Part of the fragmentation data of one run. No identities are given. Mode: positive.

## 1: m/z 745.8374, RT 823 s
x:115.0731 y:58,
x:166.0928 y:52,
x:175.1340 y:63,
x:233.1738 y:66,
x:447.2890 y:50,
x:505.3352 y:57,
x:555.3668 y:65,
x:621.4302 y:49,
x:744.2333 y:52,
x:745.8329 y:1000

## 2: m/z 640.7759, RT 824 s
x:313.1964 y:460,
x:351.2211 y:558,
x:357.2754 y:444,
x:371.2359 y:434,
x:380.2437 y:492,
x:389.2480 y:739,
x:409.2679 y:606,
x:438.2867 y:1000,
x:447.2933 y:698,
x:467.3055 y:652

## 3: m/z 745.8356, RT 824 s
x:133.0839 y:38,
x:175.1346 y:63,
x:186.1191 y:46,
x:439.2694 y:48,
x:468.2953 y:36,
x:526.3336 y:39,
x:649.4279 y:38,
x:738.4872 y:41,
x:744.2442 y:38,
x:745.8344 y:1000

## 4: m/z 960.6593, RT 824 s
x:175.1291 y:44,
x:177.1180 y:42,
x:255.1507 y:32,
x:314.2027 y:37,
x:506.3576 y:33,
x:563.3668 y:49,
x:621.4092 y:40,
x:622.4391 y:32,
x:854.5727 y:37,
x:960.6645 y:1000

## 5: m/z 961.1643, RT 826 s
x:194.1308 y:27,
x:215.1431 y:26,
x:505.3408 y:55,
x:564.3950 y:43,
x:679.4380 y:26,
x:737.4831 y:45,
x:853.6044 y:36,
x:959.1651 y:32,
x:959.4871 y:26,
x:961.1659 y:1000

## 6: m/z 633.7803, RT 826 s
x:108.0844 y:926,
x:117.0917 y:641,
x:137.1062 y:470,
x:166.1253 y:887,
x:175.1302 y:1000,
x:313.1908 y:370,
x:389.2491 y:394,
x:447.2930 y:493,
x:563.3732 y:484,
x:603.4051 y:384

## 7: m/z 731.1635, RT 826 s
x:117.0909 y:74,
x:157.1100 y:66,
x:157.1247 y:84,
x:166.1306 y:62,
x:175.1312 y:99,
x:233.1743 y:73,
x:388.2372 y:62,
x:511.8314 y:58,
x:563.3777 y:60,
x:731.1598 y:1000

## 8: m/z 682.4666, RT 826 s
x:157.0997 y:48,
x:175.1330 y:78,
x:186.1236 y:49,
x:331.2112 y:53,
x:371.2366 y:46,
x:402.2456 y:48,
x:496.3162 y:49,
x:505.3344 y:64,
x:679.4625 y:58,
x:682.4589 y:1000

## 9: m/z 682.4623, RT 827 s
x:117.0895 y:102,
x:157.1023 y:44,
x:175.1309 y:75,
x:389.2437 y:56,
x:390.2475 y:50,
x:409.2555 y:48,
x:621.4186 y:50,
x:679.4597 y:52,
x:679.5259 y:47,
x:682.4603 y:1000

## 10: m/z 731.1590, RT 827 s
x:157.1200 y:74,
x:195.0023 y:44,
x:233.1721 y:46,
x:416.3130 y:41,
x:446.2784 y:63,
x:483.2986 y:46,
x:496.3180 y:43,
x:540.3591 y:45,
x:679.4476 y:42,
x:731.1595 y:1000

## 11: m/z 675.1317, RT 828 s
x:373.2355 y:706,
x:389.2455 y:627,
x:402.2523 y:694,
x:438.2853 y:741,
x:460.2986 y:545,
x:467.3059 y:1000,
x:547.3582 y:531,
x:672.7751 y:586,
x:673.1036 y:583,
x:673.4489 y:831

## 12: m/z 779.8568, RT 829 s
x:133.0892 y:53,
x:157.1210 y:56,
x:233.1803 y:51,
x:389.2371 y:45,
x:395.7581 y:55,
x:482.3036 y:47,
x:606.3867 y:54,
x:777.5110 y:98,
x:777.5282 y:55,
x:779.8583 y:1000

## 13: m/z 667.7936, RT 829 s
x:108.0852 y:1000,
x:175.1350 y:601,
x:233.1768 y:577,
x:255.1524 y:514,
x:331.2034 y:537,
x:389.2476 y:557,
x:409.2616 y:715,
x:447.2954 y:573,
x:467.2760 y:545,
x:505.3342 y:518

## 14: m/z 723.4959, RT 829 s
x:108.0848 y:580,
x:186.1216 y:496,
x:380.2452 y:634,
x:417.2590 y:848,
x:446.2836 y:572,
x:447.2902 y:634,
x:453.2916 y:554,
x:504.3175 y:627,
x:721.4847 y:946,
x:721.8090 y:1000

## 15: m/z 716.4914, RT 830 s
x:108.0820 y:109,
x:117.0894 y:84,
x:137.1083 y:79,
x:215.1403 y:77,
x:361.2179 y:77,
x:414.2951 y:90,
x:453.2949 y:86,
x:549.3580 y:72,
x:714.4876 y:95,
x:716.4848 y:1000

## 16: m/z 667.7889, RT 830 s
x:157.1218 y:76,
x:175.1305 y:111,
x:313.1965 y:71,
x:389.2521 y:76,
x:467.3047 y:78,
x:526.3777 y:52,
x:603.4112 y:62,
x:664.4681 y:56,
x:665.5415 y:60,
x:667.7857 y:1000

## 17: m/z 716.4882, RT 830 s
x:157.1247 y:66,
x:166.1269 y:115,
x:389.2551 y:57,
x:409.7620 y:56,
x:414.2981 y:65,
x:447.2857 y:53,
x:709.4709 y:58,
x:713.4621 y:61,
x:714.7128 y:67,
x:716.4813 y:1000

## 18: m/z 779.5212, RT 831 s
x:117.0883 y:64,
x:137.1054 y:64,
x:313.1983 y:70,
x:447.2818 y:83,
x:490.3187 y:64,
x:776.5377 y:58,
x:776.6042 y:57,
x:777.2452 y:92,
x:777.5022 y:70,
x:779.5174 y:1000

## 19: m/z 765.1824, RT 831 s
x:117.0921 y:87,
x:157.1188 y:75,
x:175.1344 y:92,
x:233.1722 y:82,
x:342.7159 y:71,
x:439.2802 y:80,
x:447.2792 y:112,
x:681.4422 y:82,
x:763.5164 y:99,
x:765.1810 y:1000

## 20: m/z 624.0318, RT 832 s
x:393.9690 y:27,
x:413.9743 y:21,
x:455.9865 y:30,
x:475.9912 y:29,
x:477.9880 y:47,
x:540.0042 y:128,
x:558.0154 y:42,
x:622.0281 y:1000,
x:624.0325 y:25

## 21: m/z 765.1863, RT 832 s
x:108.0861 y:100,
x:115.0781 y:92,
x:117.0920 y:89,
x:175.1305 y:87,
x:214.1344 y:95,
x:389.2562 y:85,
x:439.2927 y:85,
x:466.3067 y:92,
x:763.5510 y:84,
x:765.1749 y:1000

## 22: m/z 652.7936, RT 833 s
x:108.0834 y:1000,
x:117.0917 y:808,
x:137.1055 y:549,
x:157.1208 y:794,
x:166.1264 y:427,
x:175.1353 y:381,
x:233.1770 y:344,
x:389.2493 y:534,
x:447.2868 y:455,
x:505.3380 y:532

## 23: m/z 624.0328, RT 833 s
x:393.9676 y:33,
x:413.9762 y:24,
x:455.9855 y:28,
x:475.9919 y:26,
x:477.9878 y:50,
x:540.0050 y:124,
x:541.0085 y:20,
x:558.0149 y:38,
x:622.0284 y:1000,
x:624.0309 y:24

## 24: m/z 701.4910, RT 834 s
x:108.0855 y:1000,
x:157.1188 y:490,
x:166.1249 y:418,
x:175.1319 y:414,
x:233.1730 y:563,
x:447.2923 y:436,
x:549.3555 y:516,
x:679.4683 y:399,
x:697.8178 y:519,
x:699.9517 y:405

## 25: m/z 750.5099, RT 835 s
x:117.0916 y:98,
x:157.1256 y:113,
x:166.1213 y:144,
x:175.1325 y:106,
x:496.3275 y:90,
x:563.3671 y:90,
x:747.9858 y:92,
x:748.2393 y:96,
x:748.9772 y:102,
x:750.5020 y:1000

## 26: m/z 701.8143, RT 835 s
x:108.0876 y:220,
x:115.0766 y:162,
x:117.0900 y:140,
x:137.1073 y:132,
x:157.1232 y:114,
x:175.1314 y:148,
x:621.4178 y:112,
x:648.1011 y:110,
x:699.9538 y:106,
x:701.8070 y:1000

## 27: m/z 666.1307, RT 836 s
x:233.1782 y:597,
x:313.1969 y:1000,
x:389.2454 y:609,
x:409.2656 y:750,
x:447.2930 y:638,
x:621.4150 y:638,
x:622.0195 y:647,
x:663.4422 y:750,
x:664.1873 y:831,
x:664.4357 y:625

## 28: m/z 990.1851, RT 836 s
x:187.1379 y:45,
x:233.1786 y:47,
x:244.1666 y:50,
x:273.1773 y:47,
x:387.2680 y:45,
x:447.3015 y:47,
x:679.4793 y:107,
x:680.4472 y:61,
x:737.4985 y:70,
x:990.1812 y:1000

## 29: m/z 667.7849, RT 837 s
x:175.1331 y:26,
x:389.2497 y:22,
x:390.2468 y:19,
x:409.2613 y:18,
x:438.2908 y:27,
x:447.2906 y:35,
x:467.3057 y:32,
x:505.3352 y:26,
x:622.0225 y:18,
x:667.7866 y:1000

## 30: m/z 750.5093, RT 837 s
x:108.0861 y:62,
x:117.0919 y:46,
x:175.1294 y:68,
x:380.2503 y:49,
x:381.2281 y:42,
x:491.2909 y:43,
x:505.3374 y:44,
x:748.2499 y:45,
x:748.5032 y:38,
x:750.5049 y:1000

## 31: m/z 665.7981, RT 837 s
x:117.0889 y:700,
x:409.2584 y:690,
x:438.2850 y:840,
x:447.2845 y:827,
x:467.3033 y:827,
x:487.3152 y:620,
x:505.3311 y:894,
x:662.7814 y:1000,
x:663.1079 y:894,
x:663.6907 y:667

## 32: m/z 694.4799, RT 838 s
x:373.7390 y:424,
x:380.2395 y:477,
x:389.2575 y:512,
x:438.2834 y:587,
x:447.2908 y:544,
x:467.3061 y:418,
x:691.4698 y:410,
x:692.1266 y:1000,
x:692.4670 y:689,
x:692.7939 y:750

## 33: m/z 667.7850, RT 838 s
x:350.2059 y:25,
x:351.2279 y:23,
x:389.2519 y:30,
x:409.2618 y:22,
x:438.2856 y:29,
x:447.2933 y:27,
x:563.3795 y:28,
x:621.4135 y:24,
x:661.4437 y:22,
x:667.7838 y:1000

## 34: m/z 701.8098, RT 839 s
x:115.0772 y:38,
x:186.1240 y:34,
x:389.2498 y:38,
x:431.2788 y:37,
x:489.8177 y:34,
x:563.3779 y:34,
x:621.4210 y:41,
x:699.9626 y:51,
x:700.2057 y:38,
x:701.8076 y:1000

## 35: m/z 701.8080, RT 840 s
x:174.0746 y:36,
x:175.1316 y:38,
x:186.1020 y:31,
x:496.3418 y:30,
x:496.8310 y:37,
x:518.8432 y:34,
x:563.3701 y:31,
x:699.4890 y:31,
x:700.2133 y:67,
x:701.8063 y:1000

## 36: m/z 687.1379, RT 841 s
x:108.0836 y:62,
x:117.0908 y:55,
x:186.1206 y:62,
x:233.1721 y:54,
x:389.2512 y:54,
x:434.2798 y:46,
x:447.2858 y:43,
x:467.3017 y:55,
x:563.3843 y:73,
x:687.1334 y:1000

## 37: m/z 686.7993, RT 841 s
x:175.1337 y:56,
x:186.1231 y:99,
x:351.2199 y:50,
x:371.2399 y:56,
x:389.2497 y:68,
x:505.3229 y:71,
x:563.3730 y:59,
x:621.4098 y:50,
x:679.4594 y:68,
x:686.7972 y:1000

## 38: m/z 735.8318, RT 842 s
x:108.0859 y:55,
x:117.0916 y:63,
x:409.2581 y:53,
x:419.2562 y:53,
x:424.2647 y:61,
x:438.7750 y:63,
x:733.1760 y:74,
x:733.2918 y:49,
x:733.5055 y:69,
x:735.8303 y:1000

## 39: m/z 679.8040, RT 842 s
x:175.1355 y:599,
x:389.2471 y:701,
x:409.2660 y:725,
x:438.2825 y:1000,
x:438.7836 y:662,
x:496.3233 y:538,
x:525.3469 y:732,
x:677.4588 y:625,
x:678.1292 y:698,
x:678.1973 y:530

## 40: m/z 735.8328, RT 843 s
x:117.0916 y:71,
x:185.1127 y:37,
x:215.1346 y:41,
x:351.2146 y:39,
x:389.2494 y:42,
x:424.2701 y:38,
x:482.3058 y:37,
x:679.4585 y:49,
x:701.5017 y:43,
x:735.8311 y:1000

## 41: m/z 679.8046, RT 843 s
x:380.7456 y:580,
x:389.2492 y:749,
x:409.2644 y:834,
x:409.7679 y:690,
x:438.2801 y:853,
x:447.2900 y:1000,
x:467.3098 y:758,
x:496.3250 y:619,
x:496.8278 y:602,
x:525.3412 y:665

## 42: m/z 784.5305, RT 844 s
x:117.0917 y:58,
x:215.1492 y:54,
x:344.2246 y:53,
x:447.2939 y:52,
x:460.2941 y:51,
x:525.3740 y:56,
x:533.3275 y:53,
x:725.4777 y:49,
x:737.4975 y:63,
x:784.5307 y:1000

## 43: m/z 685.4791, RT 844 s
x:117.0927 y:669,
x:233.1709 y:740,
x:380.2455 y:801,
x:389.2511 y:963,
x:409.2673 y:868,
x:438.2888 y:683,
x:505.3292 y:736,
x:564.3697 y:689,
x:679.4531 y:1000,
x:682.7891 y:959

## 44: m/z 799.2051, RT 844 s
x:177.1129 y:70,
x:400.7587 y:71,
x:431.2718 y:61,
x:717.7332 y:55,
x:735.5079 y:63,
x:751.1928 y:76,
x:758.2840 y:83,
x:795.2235 y:70,
x:795.5436 y:69,
x:799.2053 y:1000

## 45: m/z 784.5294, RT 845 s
x:108.0862 y:67,
x:133.0834 y:70,
x:175.1331 y:76,
x:303.1854 y:56,
x:439.2758 y:66,
x:504.3308 y:58,
x:505.3341 y:74,
x:681.4723 y:57,
x:782.5679 y:64,
x:784.5286 y:1000

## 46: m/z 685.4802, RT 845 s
x:389.2503 y:539,
x:409.2627 y:835,
x:409.7682 y:530,
x:438.7878 y:686,
x:467.3047 y:898,
x:621.4058 y:862,
x:679.4652 y:1000,
x:680.4778 y:530,
x:682.1234 y:653,
x:682.4564 y:856

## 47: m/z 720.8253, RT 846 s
x:117.0924 y:100,
x:389.2575 y:106,
x:416.2484 y:109,
x:487.3285 y:99,
x:593.3863 y:94,
x:667.7793 y:89,
x:703.7209 y:99,
x:718.4677 y:122,
x:718.7130 y:126,
x:720.8219 y:1000

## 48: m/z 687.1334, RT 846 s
x:175.1300 y:38,
x:233.1752 y:20,
x:371.2434 y:21,
x:389.2531 y:37,
x:409.2609 y:20,
x:496.3275 y:22,
x:525.8523 y:24,
x:621.4171 y:22,
x:679.4532 y:35,
x:687.1332 y:1000

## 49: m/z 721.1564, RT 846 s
x:117.0915 y:63,
x:166.1266 y:54,
x:389.2501 y:63,
x:447.2961 y:52,
x:491.3176 y:53,
x:496.3334 y:53,
x:547.3549 y:56,
x:576.3738 y:59,
x:719.5080 y:56,
x:721.1550 y:1000

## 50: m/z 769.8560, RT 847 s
x:255.1579 y:51,
x:417.2582 y:61,
x:447.2849 y:56,
x:489.3011 y:51,
x:562.3500 y:54,
x:711.4551 y:55,
x:766.4971 y:51,
x:767.5444 y:55,
x:767.8782 y:51,
x:769.8504 y:1000

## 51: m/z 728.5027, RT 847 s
x:380.2419 y:943,
x:395.7444 y:876,
x:438.2841 y:768,
x:467.8089 y:784,
x:505.3293 y:722,
x:511.8340 y:794,
x:725.7185 y:716,
x:726.1456 y:701,
x:726.4862 y:959,
x:726.8248 y:1000

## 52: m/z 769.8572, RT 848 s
x:165.0953 y:42,
x:175.1326 y:49,
x:233.1703 y:40,
x:331.2076 y:42,
x:438.2725 y:66,
x:467.8144 y:42,
x:695.4644 y:56,
x:716.4965 y:42,
x:767.2487 y:37,
x:769.8538 y:1000

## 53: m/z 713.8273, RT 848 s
x:117.0933 y:435,
x:380.2407 y:596,
x:402.2454 y:523,
x:409.2622 y:514,
x:438.7917 y:1000,
x:496.3283 y:609,
x:549.3601 y:442,
x:665.4331 y:426,
x:711.4681 y:745,
x:711.4885 y:609

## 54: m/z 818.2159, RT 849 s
x:157.0986 y:158,
x:563.3778 y:106,
x:622.4191 y:106,
x:651.4404 y:113,
x:814.5211 y:117,
x:814.5639 y:122,
x:815.3329 y:120,
x:815.5229 y:173,
x:816.5529 y:195,
x:818.2163 y:1000

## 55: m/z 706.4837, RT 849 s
x:117.0909 y:126,
x:175.1306 y:136,
x:186.1241 y:158,
x:447.2885 y:138,
x:467.3140 y:100,
x:563.3601 y:123,
x:687.4771 y:100,
x:703.7013 y:137,
x:703.9524 y:135,
x:706.4816 y:1000

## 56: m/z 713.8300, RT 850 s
x:402.2589 y:917,
x:409.2664 y:1000,
x:433.2650 y:879,
x:438.2791 y:875,
x:447.2916 y:650,
x:496.3264 y:892,
x:518.3342 y:783,
x:711.4713 y:717,
x:711.8119 y:679,
x:712.1270 y:633

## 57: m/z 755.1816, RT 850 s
x:108.0874 y:110,
x:117.0925 y:134,
x:175.1330 y:104,
x:395.2543 y:102,
x:447.2773 y:95,
x:701.4734 y:104,
x:701.8029 y:137,
x:751.4928 y:111,
x:752.4775 y:108,
x:755.1756 y:1000

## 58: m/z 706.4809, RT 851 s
x:108.0875 y:49,
x:115.0767 y:70,
x:175.1318 y:48,
x:331.2010 y:54,
x:447.2884 y:59,
x:496.3297 y:52,
x:703.4616 y:57,
x:703.7172 y:54,
x:704.1975 y:70,
x:706.4811 y:1000

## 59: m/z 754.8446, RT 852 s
x:108.0909 y:95,
x:115.0765 y:105,
x:233.1703 y:88,
x:389.2500 y:95,
x:447.2870 y:148,
x:702.1287 y:86,
x:751.4893 y:151,
x:751.7420 y:89,
x:752.4932 y:87,
x:754.8408 y:1000

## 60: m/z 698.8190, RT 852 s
x:175.1334 y:821,
x:313.1993 y:565,
x:371.2426 y:549,
x:380.2455 y:981,
x:409.2610 y:706,
x:438.2870 y:591,
x:447.2829 y:553,
x:496.3316 y:1000,
x:496.8314 y:584,
x:697.1401 y:569

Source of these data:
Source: Homo sapiens
Acquired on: maXis
Preparation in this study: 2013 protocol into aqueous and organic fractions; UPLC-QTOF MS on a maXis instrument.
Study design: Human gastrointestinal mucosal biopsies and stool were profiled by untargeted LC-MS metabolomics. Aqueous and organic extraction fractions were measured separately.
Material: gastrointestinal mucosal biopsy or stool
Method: aqueous extract, maXis
Title: Human dataset
Accession: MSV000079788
